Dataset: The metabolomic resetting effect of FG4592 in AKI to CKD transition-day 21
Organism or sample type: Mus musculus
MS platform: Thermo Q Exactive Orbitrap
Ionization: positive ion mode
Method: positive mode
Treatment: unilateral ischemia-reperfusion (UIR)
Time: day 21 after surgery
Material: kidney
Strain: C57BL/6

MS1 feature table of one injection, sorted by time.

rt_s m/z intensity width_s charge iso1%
31 111.0 6.0e6 4 1 6
34 104.1 8.7e6 12 1 3
35 130.1 7.8e6 7 1 14
35 110.0 6.8e6 7 - -
35 159.0 4.6e6 38 1 8
35 98.5 4.5e6 10 - -
35 128.1 4.0e6 7 - -
35 118.1 3.8e6 7 - -
36 279.2 2.3e7 11 - -
36 127.0 1.2e7 10 1 3
38 145.0 1.6e7 24 1 8
39 100.1 3.9e7 6 1 5
39 130.0 7.7e6 7 1 2
39 118.1 4.9e6 6 - -
42 118.1 4.7e6 6 - -
43 100.1 3.7e7 6 1 6
45 130.0 7.7e6 7 1 2
46 100.1 3.7e7 14 1 6
48 149.0 2.3e7 6 1 10
48 127.0 8.5e6 31 - -
51 279.2 2.3e7 10 - -
54 149.0 2.7e7 24 1 8
54 118.1 4.6e6 6 - -
56 279.2 2.4e7 10 - -
58 100.1 3.5e7 4 - -
58 130.0 6.2e6 10 - -
58 145.0 4.8e6 4 1 7
61 145.0 4.8e6 11 1 7
62 100.1 3.5e7 5 1 6
62 130.1 5.7e6 6 - -
64 149.0 2.7e7 6 - -
64 324.2 5.0e6 35 - -
65 100.1 3.6e7 14 1 6
65 279.2 2.6e7 9 1 17
65 146.2 5.5e6 4 1 8
69 129.0 1.0e7 5 - -
70 128.0 2.2e8 4 1 4
70 151.0 2.1e8 5 1 4
70 123.0 5.4e7 4 1 6
70 100.0 4.5e7 4 1 4
70 219.0 1.8e7 4 - -
70 141.1 1.6e7 8 1 4
70 118.0 1.2e7 7 1 4
70 82.0 9.3e6 4 - -
70 87.0 5.9e6 4 - -
70 83.0 4.7e6 5 - -
72 128.0 2.6e8 5 1 3
72 151.0 2.6e8 5 1 4
72 94.0 7.8e7 5 1 1
72 110.0 7.0e7 5 1 1
72 123.0 6.9e7 5 1 5
72 146.0 4.7e7 5 1 3
72 129.0 3.3e7 5 1 10
72 169.0 3.1e7 9 1 1
72 152.0 3.0e7 5 1 1
72 265.0 2.7e7 5 1 25
72 105.0 2.2e7 5 1 11
72 244.0 1.8e7 5 1 14
72 243.0 1.8e7 5 1 7
72 90.5 1.5e7 7 - -
72 118.0 1.4e7 4 1 3
72 126.0 1.3e7 9 1 10
72 94.5 1.0e7 5 1 8
72 95.0 1.0e7 5 - -
72 83.5 1.0e7 4 - -
72 144.0 9.6e6 7 1 2
72 224.0 9.4e6 5 1 25
72 124.0 9.1e6 4 1 4
72 167.0 8.9e6 7 1 7
72 111.0 8.8e6 5 1 8
72 221.0 7.8e6 5 1 11
72 83.0 7.6e6 5 - -
72 111.0 7.4e6 5 1 10
72 192.1 7.0e6 7 1 11
72 156.0 6.2e6 5 1 14
72 147.0 6.1e6 5 1 9
72 101.0 6.0e6 5 - -
72 164.1 5.9e6 5 1 3
72 220.0 5.4e6 5 1 9
72 94.5 5.3e6 5 - -
72 258.0 5.3e6 5 1 13
72 174.0 5.1e6 5 - -
72 91.5 4.7e6 5 - -
72 201.0 3.9e6 5 - -
72 133.0 3.8e6 5 1 14
73 151.0 2.2e8 7 1 4
73 110.0 5.9e7 5 1 2
73 123.0 5.3e7 6 1 6
73 100.0 3.4e7 6 1 6
73 152.0 2.7e7 7 1 1
73 169.0 2.7e7 8 1 12
73 141.1 2.0e7 6 1 3
73 126.0 1.2e7 8 1 10
73 167.0 9.3e6 7 1 6
73 99.5 7.3e6 6 - -
73 87.0 5.4e6 6 - -
73 111.0 4.0e6 6 1 12
74 128.0 9.7e7 4 1 2
74 279.2 2.1e7 11 - -
74 126.0 6.8e6 7 1 12
76 100.1 3.5e7 7 1 5
76 129.0 4.3e6 5 1 10
76 118.1 4.1e6 4 - -
77 301.1 1.5e7 5 - -
77 133.1 1.4e7 5 1 5
77 116.1 8.9e6 5 1 5
78 147.1 4.6e7 4 1 15
78 130.1 2.5e7 4 1 14
78 191.1 1.5e7 5 - -
78 207.0 4.2e6 4 - -
78 177.1 3.8e6 4 - -
80 301.1 2.6e7 5 1 17
80 175.1 9.4e6 5 - -
80 189.2 6.4e6 5 1 10
81 175.1 1.9e7 5 - -
81 91.0 1.8e7 4 - -
81 159.0 1.3e7 7 - -
81 122.9 1.2e7 4 - -
81 317.1 1.2e7 7 1 17
81 378.9 1.0e7 4 - -
81 156.1 9.4e6 8 1 11
81 446.9 8.4e6 5 - -
81 310.9 7.2e6 5 - -
81 174.9 7.0e6 5 - -
81 394.9 6.7e6 5 - -
81 274.9 5.8e6 5 - -
81 462.9 5.7e6 4 - -
81 430.9 5.7e6 5 - -
81 122.1 5.7e6 9 - -
81 107.0 5.4e6 5 - -
81 326.9 4.7e6 5 - -
81 294.9 3.8e6 7 1 11
83 258.9 1.6e7 9 1 3
83 197.1 8.8e6 4 - -
83 219.1 6.3e6 5 - -
83 235.1 5.9e6 5 - -
83 121.1 5.2e6 5 1 15
84 102.1 4.7e7 5 1 6
84 156.1 1.2e7 5 1 8
84 192.1 1.2e7 5 - -
84 176.1 8.7e6 4 1 13
84 150.0 7.2e6 5 - -
84 154.1 4.7e6 4 - -
84 164.0 4.0e6 4 - -
85 106.1 6.6e7 5 1 4
85 133.1 3.5e7 4 - -
85 102.1 2.4e7 9 1 11
85 147.1 2.3e7 4 - -
85 130.0 2.1e7 4 1 6
85 203.1 1.6e7 5 1 5
85 149.0 1.5e7 6 - -
85 155.0 1.4e7 6 1 18
85 142.0 1.3e7 8 - -
85 198.1 1.2e7 5 1 15
85 192.1 1.2e7 9 - -
85 241.0 9.4e6 5 - -
85 90.1 8.3e6 4 - -
85 162.1 4.2e6 7 - -
85 176.1 3.9e6 5 - -
85 206.1 3.8e6 4 - -
86 160.1 1.1e7 4 1 9
86 148.0 1.1e7 6 - -
86 116.0 7.4e6 5 - -
86 251.0 7.0e6 4 - -
86 88.0 7.0e6 5 - -
86 120.1 6.5e6 5 1 16
86 131.1 5.6e6 6 - -
86 259.1 5.4e6 4 - -
86 220.1 3.9e6 5 - -
87 132.1 1.7e8 4 1 2
87 104.1 1.4e8 4 1 6
87 184.1 8.0e7 4 1 7
87 126.0 5.7e7 6 - -
87 120.1 4.8e7 4 1 6
87 149.0 1.5e7 4 1 9
87 291.1 1.2e7 7 - -
87 258.1 8.0e6 4 - -
87 110.0 5.5e6 5 - -
87 131.1 5.3e6 6 - -
87 215.1 5.1e6 5 - -
87 135.0 5.0e6 5 1 9
89 174.1 4.2e7 5 1 9
89 100.1 2.7e7 9 1 5
89 144.1 1.4e7 5 1 16
89 102.1 9.5e6 6 1 6
89 188.1 6.6e6 4 - -
89 291.1 5.9e6 4 - -
89 118.1 5.5e6 5 - -
89 84.0 4.4e6 7 - -
90 187.1 2.5e7 4 - -
90 99.0 2.2e7 8 - -
90 149.1 1.0e7 5 1 14
90 126.0 8.0e6 5 - -
90 279.2 6.2e6 4 - -
90 221.2 4.5e6 5 - -
90 152.1 4.2e6 4 - -
90 159.1 3.9e6 4 - -
91 118.1 9.1e8 4 1 6
91 162.1 3.8e7 5 1 8
91 145.1 3.4e7 4 1 6
91 261.2 2.3e7 4 1 12
91 193.2 1.9e7 5 1 10
91 113.0 1.0e7 5 1 10
91 219.2 4.0e6 8 - -
92 100.1 3.2e7 7 1 6
92 160.1 1.0e7 9 - -
92 148.1 7.4e6 6 - -
92 176.1 4.3e6 6 1 7
94 149.0 1.9e7 9 1 8
94 237.2 1.1e7 5 1 10
94 132.1 7.9e6 6 1 10
94 145.0 4.2e6 17 - -
94 127.0 4.0e6 15 1 6
95 196.1 1.9e7 5 1 4
95 99.0 1.2e7 5 - -
95 113.0 1.1e7 5 1 9
95 249.2 7.6e6 4 - -
95 138.1 4.9e6 5 1 11
95 189.1 4.0e6 4 - -
96 146.1 4.0e7 5 1 8
96 236.1 3.7e7 4 1 10
96 133.1 2.3e7 4 1 2
96 179.0 1.2e7 5 1 5
96 138.1 9.1e6 5 1 6
96 117.1 8.2e6 4 1 13
96 133.1 4.8e6 4 1 8
98 132.1 2.1e8 4 1 2
98 100.1 3.4e7 8 1 6
98 143.1 3.1e7 4 1 7
98 117.1 2.4e7 4 1 7
98 236.1 2.1e7 5 1 18
98 120.1 1.6e7 8 1 4
98 133.1 1.2e7 4 1 3
98 251.2 1.1e7 5 1 12
98 162.1 8.0e6 8 1 1
98 427.1 6.3e6 5 - -
98 138.1 5.2e6 8 1 10
98 214.1 4.3e6 5 - -
99 134.1 1.2e8 7 1 8
99 132.1 6.2e7 4 1 7
99 192.1 3.3e7 4 1 8
99 143.1 3.0e7 10 1 7
99 265.2 1.5e7 5 - -
99 152.1 6.6e6 10 - -
99 144.1 6.5e6 5 1 15
100 116.1 5.9e7 4 1 2
100 190.1 3.7e7 7 1 6
100 143.1 2.3e7 4 1 3
100 152.1 7.8e6 6 1 5
102 100.1 2.9e7 8 - -
102 190.1 2.8e7 6 1 8
102 174.1 2.0e7 6 1 4
102 149.0 2.0e7 11 - -
102 277.2 7.1e6 4 - -
102 324.1 4.3e6 6 1 3
103 138.1 2.9e7 4 1 6
103 134.0 1.9e7 5 1 4
103 186.1 1.1e7 7 1 13
103 134.1 9.7e6 7 1 9
103 147.1 9.1e6 7 1 11
105 158.1 5.5e7 5 - -
105 231.1 1.9e7 4 - -
105 186.1 1.9e7 7 1 8
105 175.1 1.0e7 7 - -
105 289.2 9.2e6 5 - -
105 232.1 9.1e6 4 1 10
105 174.1 5.3e6 8 - -
105 236.1 5.2e6 5 1 12
105 229.1 5.1e6 8 - -
106 146.1 1.2e8 4 1 16
106 236.1 3.4e7 7 1 11
106 279.2 2.1e7 26 - -
106 158.1 1.7e7 5 - -
106 132.1 3.8e6 8 - -
107 100.1 3.2e7 10 1 5
107 149.0 2.2e7 8 1 7
107 230.1 2.0e7 4 - -
107 194.0 4.0e6 6 1 6
107 157.1 3.9e6 6 1 16
107 132.1 3.8e6 6 - -
109 144.1 3.1e7 7 1 11
109 218.1 8.6e6 4 1 5
109 271.0 6.6e6 7 1 7
109 185.1 6.3e6 6 1 7
109 170.1 5.3e6 4 1 14
109 270.0 5.2e6 4 - -
109 176.1 4.0e6 7 - -
110 173.1 5.1e6 7 1 10
110 229.1 4.9e6 6 1 8
112 100.1 3.3e7 6 1 5
112 149.0 2.2e7 4 1 7
112 203.1 5.6e6 7 1 9
112 120.1 5.4e6 6 1 5
113 279.2 2.2e7 7 - -
113 203.1 2.0e7 6 1 3
114 203.1 4.6e7 7 1 14
116 174.1 7.2e6 6 1 7
116 172.1 6.3e6 9 1 7
117 149.0 2.2e7 9 - -
117 174.1 1.4e7 4 1 4
119 100.1 3.5e7 15 1 5
119 130.1 5.8e6 6 - -
120 279.2 2.4e7 14 - -
120 149.0 2.3e7 10 - -
122 348.1 3.3e7 4 - -
122 162.1 1.7e7 7 1 11
122 136.1 1.2e7 6 1 3
122 219.1 4.2e6 5 1 9
123 137.0 8.6e7 5 1 1
123 150.1 3.8e7 4 1 0
123 158.1 2.9e7 5 1 3
123 130.1 7.6e6 10 1 4
123 191.0 6.6e6 4 1 11
124 137.0 6.8e8 6 1 0
124 150.1 2.4e8 7 1 0
124 153.0 1.3e8 4 1 0
124 205.1 1.1e8 7 1 1
124 158.1 8.3e7 5 1 1
124 176.1 7.5e7 4 1 9
124 133.0 7.2e7 4 1 6
124 202.2 5.7e7 5 1 9
124 130.0 3.9e7 5 1 1
124 138.0 3.8e7 9 1 6
124 113.0 3.4e7 5 1 6
124 216.1 3.2e7 4 1 10
124 198.1 2.6e7 5 1 12
124 239.1 1.9e7 4 - -
124 184.1 1.8e7 5 1 9
124 182.1 1.7e7 4 1 11
124 169.0 1.6e7 7 1 5
124 203.1 1.4e7 5 1 16
124 273.1 1.4e7 4 - -
124 104.1 1.3e7 5 1 5
124 151.1 1.3e7 5 1 2
124 190.1 9.7e6 5 1 13
124 262.1 8.8e6 4 - -
124 138.0 8.4e6 5 - -
124 146.0 8.1e6 5 - -
124 228.1 7.7e6 5 1 13
124 214.1 7.5e6 4 1 22
124 124.0 6.7e6 5 1 5
124 154.0 6.6e6 4 1 6
124 280.2 6.6e6 28 - -
124 247.1 6.2e6 8 - -
124 172.1 6.0e6 5 1 16
124 130.1 5.9e6 5 1 5
124 196.1 5.5e6 9 1 15
124 229.2 5.0e6 7 1 14
124 326.0 4.6e6 8 1 17
124 148.0 4.2e6 8 - -
124 146.1 4.0e6 5 - -
125 205.1 4.2e7 4 1 2
125 130.0 4.0e7 6 1 1
125 198.1 1.6e7 7 1 19
125 196.1 8.9e6 8 1 9
125 104.1 6.1e6 5 1 11
125 190.1 4.9e6 5 - -
125 248.1 4.4e6 5 - -
125 214.1 4.4e6 8 - -
127 137.0 5.2e7 4 1 1
127 165.1 3.7e7 7 1 8
127 153.0 2.1e7 4 1 2
127 123.0 1.2e7 4 - -
128 123.1 4.5e7 6 1 6
128 279.2 2.2e7 11 1 20
128 183.1 1.6e7 6 1 4
128 147.0 7.4e6 6 1 5
128 150.1 5.2e6 5 1 2
128 119.0 4.6e6 6 1 12
130 149.0 2.2e7 6 1 11
130 123.0 5.7e6 5 - -
131 100.1 2.9e7 6 1 6
133 100.1 3.5e7 6 1 5
133 269.1 4.9e6 9 1 7
134 100.1 3.2e7 7 1 7
134 149.0 2.4e7 7 1 10
134 123.1 1.5e7 13 - -
134 136.1 4.8e6 10 - -
137 268.1 2.7e7 6 - -
138 100.1 3.4e7 7 - -
138 149.0 2.3e7 4 - -
140 100.1 3.0e7 6 - -
144 100.1 3.5e7 9 1 1
144 149.0 2.5e7 10 - -
144 118.1 8.7e6 19 - -
146 279.2 2.6e7 15 1 18
147 194.1 4.2e6 10 1 10
149 150.1 8.8e6 6 1 12
149 216.1 5.1e6 7 1 11
150 132.1 1.2e7 4 - -
150 150.1 9.2e6 9 1 12
152 279.2 2.5e7 10 - -
155 149.0 2.3e7 6 - -
155 123.1 1.0e7 9 - -
155 130.1 5.6e6 6 1 7
155 133.1 5.0e6 6 1 5
156 132.1 7.7e7 6 1 7
156 100.1 3.1e7 4 - -
156 86.1 1.2e7 10 1 4
156 137.0 7.6e6 4 - -
